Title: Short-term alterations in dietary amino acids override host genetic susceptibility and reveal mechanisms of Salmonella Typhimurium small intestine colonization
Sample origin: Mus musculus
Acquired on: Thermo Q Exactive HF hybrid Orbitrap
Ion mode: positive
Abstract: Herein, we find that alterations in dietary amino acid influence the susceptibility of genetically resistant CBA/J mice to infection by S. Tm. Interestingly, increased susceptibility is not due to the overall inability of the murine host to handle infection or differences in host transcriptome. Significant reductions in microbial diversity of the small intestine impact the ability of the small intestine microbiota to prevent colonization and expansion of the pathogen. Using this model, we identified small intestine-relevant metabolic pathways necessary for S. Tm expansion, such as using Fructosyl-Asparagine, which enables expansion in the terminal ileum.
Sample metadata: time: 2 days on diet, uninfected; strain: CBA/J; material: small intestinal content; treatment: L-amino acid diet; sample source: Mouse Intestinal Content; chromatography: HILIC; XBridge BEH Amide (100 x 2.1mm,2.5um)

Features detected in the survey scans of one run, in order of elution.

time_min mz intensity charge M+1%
26.16 162.0761 3.6e5 - -
26.16 118.0862 4.8e5 - -
26.16 102.1278 4.8e5 - -
26.19 92.0372 4.9e5 - -
26.19 107.9668 3.5e5 - -
26.20 118.0862 4.9e5 - -
26.20 102.1278 4.7e5 - -
26.21 107.9668 3.6e5 - -
26.23 102.1278 4.8e5 - -
26.24 107.9668 3.8e5 - -
26.24 116.0705 3.2e5 - -
26.25 102.1278 4.8e5 - -
26.27 107.9668 3.7e5 - -
26.30 102.1278 4.9e5 - -
26.31 107.9668 3.6e5 - -
26.35 107.9668 3.7e5 - -
26.37 162.0761 3.6e5 - -
26.38 102.1278 5.0e5 - -
26.38 118.0861 4.6e5 - -
26.38 92.0372 4.7e5 - -
26.40 118.0861 4.9e5 - -
26.41 107.9667 3.6e5 - -
26.41 162.0761 3.4e5 - -
26.41 102.1278 5.1e5 - -
26.42 118.0861 4.6e5 - -
26.43 107.9668 3.6e5 - -
26.43 162.0761 3.5e5 - -
26.45 107.9668 3.7e5 - -
26.45 118.0861 4.6e5 - -
26.49 102.1278 4.9e5 - -
26.49 162.0761 3.4e5 - -
26.50 107.9668 3.6e5 - -
26.50 118.0861 4.6e5 - -
26.51 92.0372 5.1e5 - -
26.51 102.1278 4.9e5 - -
26.55 116.0705 3.2e5 - -
26.57 107.9668 3.6e5 - -
26.57 162.0761 3.4e5 - -
26.59 102.1278 5.1e5 - -
26.59 92.0372 4.9e5 - -
